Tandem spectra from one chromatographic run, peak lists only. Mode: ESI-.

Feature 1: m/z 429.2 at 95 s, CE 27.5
| m/z | rel. int. |
|---|---|
| 134.9 | 999 |
| 136.0 | 34 |

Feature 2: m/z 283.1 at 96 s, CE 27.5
| m/z | rel. int. |
|---|---|
| 150.9 | 999 |
| 151.9 | 31 |

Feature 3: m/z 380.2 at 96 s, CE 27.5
| m/z | rel. int. |
|---|---|
| 146.0 | 38 |
| 263.1 | 56 |
| 290.1 | 38 |
| 308.2 | 999 |
| 309.2 | 124 |
| 362.2 | 218 |

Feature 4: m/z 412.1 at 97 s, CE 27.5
| m/z | rel. int. |
|---|---|
| 128.1 | 62 |
| 135.0 | 298 |
| 283.0 | 999 |

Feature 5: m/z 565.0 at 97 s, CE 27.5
| m/z | rel. int. |
|---|---|
| 282.1 | 999 |

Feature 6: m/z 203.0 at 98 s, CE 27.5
| m/z | rel. int. |
|---|---|
| 97.0 | 42 |
| 121.1 | 43 |
| 122.9 | 493 |
| 173.0 | 999 |
| 173.9 | 65 |
| 203.0 | 93 |

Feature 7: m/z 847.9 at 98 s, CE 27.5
| m/z | rel. int. |
|---|---|
| 281.1 | 35 |
| 282.1 | 374 |
| 564.2 | 135 |
| 565.0 | 999 |
| 624.3 | 85 |
| 625.1 | 58 |
| 829.0 | 34 |
| 830.2 | 32 |

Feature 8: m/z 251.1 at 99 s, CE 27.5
| m/z | rel. int. |
|---|---|
| 134.9 | 999 |
| 136.1 | 56 |
| 160.9 | 40 |

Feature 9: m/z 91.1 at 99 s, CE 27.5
| m/z | rel. int. |
|---|---|
| 59.0 | 63 |
| 70.9 | 71 |
| 89.1 | 44 |
| 90.9 | 999 |

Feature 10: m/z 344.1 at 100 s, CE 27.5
| m/z | rel. int. |
|---|---|
| 190.0 | 366 |
| 234.0 | 71 |
| 282.1 | 191 |
| 285.0 | 47 |
| 300.1 | 999 |
| 302.1 | 92 |
| 326.0 | 61 |

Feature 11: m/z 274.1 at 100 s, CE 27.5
| m/z | rel. int. |
|---|---|
| 173.1 | 123 |
| 230.1 | 999 |

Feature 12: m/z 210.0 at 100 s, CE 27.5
| m/z | rel. int. |
|---|---|
| 192.0 | 999 |

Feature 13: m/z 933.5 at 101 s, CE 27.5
| m/z | rel. int. |
|---|---|
| 743.3 | 69 |
| 897.3 | 48 |
| 915.4 | 999 |
| 916.3 | 417 |

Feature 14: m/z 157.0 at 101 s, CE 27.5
| m/z | rel. int. |
|---|---|
| 115.0 | 999 |
| 157.0 | 372 |

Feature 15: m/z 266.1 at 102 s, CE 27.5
| m/z | rel. int. |
|---|---|
| 149.9 | 999 |
| 151.0 | 71 |
| 176.1 | 41 |

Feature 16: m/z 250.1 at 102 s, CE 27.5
| m/z | rel. int. |
|---|---|
| 78.8 | 873 |
| 126.1 | 84 |
| 136.9 | 38 |
| 169.4 | 37 |
| 170.1 | 140 |
| 177.0 | 210 |
| 178.1 | 39 |
| 179.4 | 88 |
| 180.1 | 999 |
| 181.1 | 43 |
| 205.1 | 66 |
| 231.1 | 44 |
| 232.1 | 133 |

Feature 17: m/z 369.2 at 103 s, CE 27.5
| m/z | rel. int. |
|---|---|
| 169.0 | 100 |
| 181.0 | 167 |
| 199.0 | 577 |
| 202.1 | 611 |
| 211.1 | 97 |
| 243.0 | 620 |
| 249.1 | 189 |
| 261.1 | 433 |
| 271.2 | 232 |
| 279.0 | 230 |
| 289.1 | 42 |
| 296.2 | 98 |
| 309.1 | 45 |
| 352.1 | 999 |

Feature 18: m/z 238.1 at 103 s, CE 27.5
| m/z | rel. int. |
|---|---|
| 194.1 | 999 |

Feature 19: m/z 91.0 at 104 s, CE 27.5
| m/z | rel. int. |
|---|---|
| 59.0 | 48 |
| 70.9 | 87 |
| 88.9 | 49 |
| 91.0 | 999 |

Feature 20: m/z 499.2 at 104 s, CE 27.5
| m/z | rel. int. |
|---|---|
| 179.0 | 33 |
| 226.1 | 167 |
| 254.1 | 80 |
| 272.1 | 999 |

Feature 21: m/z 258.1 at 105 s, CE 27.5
| m/z | rel. int. |
|---|---|
| 99.9 | 177 |
| 124.9 | 150 |
| 130.1 | 56 |
| 139.1 | 154 |
| 167.2 | 42 |
| 196.1 | 358 |
| 197.1 | 46 |
| 201.0 | 47 |
| 214.0 | 148 |
| 215.1 | 77 |
| 239.1 | 41 |
| 240.1 | 999 |
| 241.2 | 114 |

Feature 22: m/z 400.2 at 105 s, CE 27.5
| m/z | rel. int. |
|---|---|
| 194.0 | 580 |
| 195.2 | 41 |
| 238.0 | 35 |
| 356.1 | 999 |
| 357.2 | 47 |

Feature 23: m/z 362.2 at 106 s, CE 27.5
| m/z | rel. int. |
|---|---|
| 180.1 | 106 |
| 190.0 | 123 |
| 234.1 | 999 |
| 235.1 | 128 |
| 238.1 | 84 |
| 256.1 | 39 |

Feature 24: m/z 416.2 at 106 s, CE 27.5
| m/z | rel. int. |
|---|---|
| 124.9 | 999 |
| 126.0 | 62 |
| 158.0 | 40 |
| 176.0 | 102 |
| 218.0 | 50 |
| 230.1 | 325 |
| 231.1 | 46 |
| 290.1 | 280 |
| 373.1 | 301 |
| 374.2 | 200 |
| 375.2 | 33 |

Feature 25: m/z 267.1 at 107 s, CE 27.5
| m/z | rel. int. |
|---|---|
| 194.0 | 70 |
| 206.0 | 649 |
| 207.1 | 38 |
| 223.1 | 145 |
| 250.0 | 999 |
| 251.0 | 53 |

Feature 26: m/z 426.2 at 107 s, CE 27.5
| m/z | rel. int. |
|---|---|
| 135.0 | 999 |
| 136.0 | 65 |
| 157.9 | 127 |
| 165.1 | 38 |
| 176.0 | 55 |
| 217.9 | 104 |
| 230.1 | 190 |
| 231.1 | 34 |
| 283.0 | 32 |
| 290.1 | 518 |
| 291.1 | 64 |
| 347.2 | 32 |
| 382.1 | 36 |
| 384.0 | 112 |

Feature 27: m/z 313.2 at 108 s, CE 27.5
| m/z | rel. int. |
|---|---|
| 184.0 | 999 |
| 231.1 | 147 |
| 233.1 | 428 |
| 234.2 | 72 |

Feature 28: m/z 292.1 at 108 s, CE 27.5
| m/z | rel. int. |
|---|---|
| 100.9 | 41 |
| 130.1 | 127 |
| 161.0 | 73 |
| 172.0 | 50 |
| 202.0 | 999 |
| 214.1 | 31 |
| 232.1 | 90 |
| 244.1 | 408 |
| 273.9 | 78 |

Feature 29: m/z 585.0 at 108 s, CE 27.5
| m/z | rel. int. |
|---|---|
| 202.0 | 160 |
| 244.1 | 51 |
| 292.0 | 999 |

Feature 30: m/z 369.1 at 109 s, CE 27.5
| m/z | rel. int. |
|---|---|
| 169.1 | 72 |
| 181.2 | 108 |
| 199.0 | 363 |
| 202.1 | 307 |
| 211.0 | 59 |
| 243.0 | 311 |
| 249.1 | 104 |
| 261.0 | 193 |
| 271.1 | 87 |
| 279.1 | 80 |
| 296.0 | 55 |
| 341.2 | 48 |
| 352.1 | 999 |

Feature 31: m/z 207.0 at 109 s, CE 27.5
| m/z | rel. int. |
|---|---|
| 190.0 | 999 |

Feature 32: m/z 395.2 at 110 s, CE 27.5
| m/z | rel. int. |
|---|---|
| 135.0 | 41 |
| 315.1 | 999 |
| 316.2 | 139 |

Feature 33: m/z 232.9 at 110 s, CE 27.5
| m/z | rel. int. |
|---|---|
| 81.0 | 39 |
| 96.9 | 30 |
| 153.0 | 999 |
| 154.1 | 34 |

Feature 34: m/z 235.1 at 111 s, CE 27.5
| m/z | rel. int. |
|---|---|
| 80.9 | 41 |
| 153.0 | 706 |
| 154.0 | 999 |
| 155.1 | 94 |

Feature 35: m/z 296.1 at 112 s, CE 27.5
| m/z | rel. int. |
|---|---|
| 132.9 | 78 |
| 149.9 | 999 |
| 151.0 | 61 |
| 190.9 | 46 |
| 206.0 | 113 |
| 264.0 | 62 |
| 278.0 | 43 |

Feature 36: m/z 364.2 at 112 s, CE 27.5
| m/z | rel. int. |
|---|---|
| 277.0 | 999 |
| 278.2 | 143 |

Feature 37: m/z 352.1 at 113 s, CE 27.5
| m/z | rel. int. |
|---|---|
| 308.1 | 999 |
| 334.0 | 45 |

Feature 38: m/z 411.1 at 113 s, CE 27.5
| m/z | rel. int. |
|---|---|
| 128.0 | 999 |
| 134.0 | 662 |
| 282.0 | 149 |
| 366.1 | 30 |

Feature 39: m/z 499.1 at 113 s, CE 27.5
| m/z | rel. int. |
|---|---|
| 226.0 | 62 |
| 254.1 | 89 |
| 272.1 | 999 |

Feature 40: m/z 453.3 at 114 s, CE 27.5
| m/z | rel. int. |
|---|---|
| 187.2 | 33 |
| 213.0 | 45 |
| 221.1 | 98 |
| 231.0 | 999 |
| 232.1 | 44 |
| 337.1 | 103 |
| 343.2 | 39 |
| 435.2 | 74 |

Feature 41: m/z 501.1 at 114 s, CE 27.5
| m/z | rel. int. |
|---|---|
| 179.1 | 41 |
| 210.0 | 39 |
| 226.1 | 73 |
| 227.0 | 70 |
| 254.0 | 138 |
| 255.2 | 97 |
| 272.1 | 999 |
| 273.1 | 733 |
| 274.1 | 104 |
| 482.1 | 49 |

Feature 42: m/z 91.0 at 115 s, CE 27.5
| m/z | rel. int. |
|---|---|
| 59.0 | 64 |
| 71.0 | 70 |
| 89.0 | 34 |
| 91.0 | 999 |

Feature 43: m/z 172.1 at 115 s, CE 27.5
| m/z | rel. int. |
|---|---|
| 154.1 | 999 |
| 172.1 | 143 |

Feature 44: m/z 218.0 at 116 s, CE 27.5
| m/z | rel. int. |
|---|---|
| 174.0 | 999 |
| 175.1 | 31 |

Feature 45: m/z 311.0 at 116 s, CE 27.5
| m/z | rel. int. |
|---|---|
| 225.1 | 55 |
| 249.1 | 814 |
| 267.0 | 999 |

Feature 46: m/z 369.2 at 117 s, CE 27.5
| m/z | rel. int. |
|---|---|
| 190.0 | 258 |
| 199.1 | 79 |
| 202.1 | 104 |
| 207.0 | 137 |
| 243.1 | 136 |
| 258.9 | 238 |
| 261.1 | 618 |
| 271.2 | 169 |
| 279.0 | 438 |
| 321.1 | 122 |
| 333.1 | 999 |
| 350.4 | 77 |
| 351.1 | 768 |
| 352.1 | 162 |

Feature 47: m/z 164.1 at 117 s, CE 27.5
| m/z | rel. int. |
|---|---|
| 147.2 | 999 |
| 164.1 | 602 |

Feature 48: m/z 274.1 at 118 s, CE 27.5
| m/z | rel. int. |
|---|---|
| 192.0 | 71 |
| 194.0 | 999 |
| 195.1 | 60 |

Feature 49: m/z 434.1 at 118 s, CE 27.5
| m/z | rel. int. |
|---|---|
| 192.0 | 330 |
| 193.1 | 39 |
| 241.0 | 999 |
| 242.0 | 75 |
| 354.0 | 672 |
| 355.1 | 93 |

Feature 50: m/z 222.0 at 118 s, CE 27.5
| m/z | rel. int. |
|---|---|
| 178.0 | 999 |

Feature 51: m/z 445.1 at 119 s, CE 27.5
| m/z | rel. int. |
|---|---|
| 178.1 | 436 |
| 222.0 | 999 |

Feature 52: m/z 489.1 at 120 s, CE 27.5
| m/z | rel. int. |
|---|---|
| 178.2 | 545 |
| 221.9 | 999 |

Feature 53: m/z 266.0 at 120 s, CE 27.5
| m/z | rel. int. |
|---|---|
| 134.0 | 999 |
| 222.1 | 41 |

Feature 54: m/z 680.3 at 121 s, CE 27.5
| m/z | rel. int. |
|---|---|
| 194.1 | 147 |
| 221.1 | 198 |
| 280.9 | 30 |
| 340.9 | 63 |
| 383.1 | 294 |
| 384.2 | 36 |
| 407.0 | 135 |
| 425.0 | 57 |
| 485.1 | 999 |
| 486.1 | 159 |
| 663.4 | 42 |
| 672.4 | 38 |

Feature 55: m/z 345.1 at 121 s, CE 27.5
| m/z | rel. int. |
|---|---|
| 263.1 | 177 |
| 265.0 | 999 |
| 266.1 | 131 |

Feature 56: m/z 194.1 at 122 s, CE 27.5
| m/z | rel. int. |
|---|---|
| 121.0 | 133 |
| 149.0 | 999 |
| 150.0 | 73 |
| 166.0 | 73 |
| 179.0 | 271 |
| 180.2 | 64 |
| 194.0 | 835 |

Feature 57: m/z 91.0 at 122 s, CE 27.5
| m/z | rel. int. |
|---|---|
| 59.0 | 56 |
| 70.9 | 83 |
| 89.0 | 37 |
| 90.9 | 999 |

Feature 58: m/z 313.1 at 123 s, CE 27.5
| m/z | rel. int. |
|---|---|
| 233.1 | 999 |
| 234.1 | 144 |
| 268.0 | 43 |

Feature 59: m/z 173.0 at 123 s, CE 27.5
| m/z | rel. int. |
|---|---|
| 93.0 | 42 |
| 145.9 | 590 |
| 147.0 | 31 |
| 154.0 | 69 |
| 155.0 | 18 |
| 173.0 | 999 |

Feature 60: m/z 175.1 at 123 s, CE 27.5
| m/z | rel. int. |
|---|---|
| 94.1 | 10 |
| 146.0 | 13 |
| 147.0 | 59 |
| 148.1 | 26 |
| 159.0 | 245 |
| 160.0 | 20 |
| 175.0 | 999 |

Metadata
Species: Rattus norvegicus
MS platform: Thermo Q Exactive Orbitrap
Study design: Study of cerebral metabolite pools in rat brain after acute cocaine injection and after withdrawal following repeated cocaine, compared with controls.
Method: negative mode, reversed phase C18-PFP
Material: brain tissue
Run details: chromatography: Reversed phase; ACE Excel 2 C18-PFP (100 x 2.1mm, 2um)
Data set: Cocaine administration and withdrawal
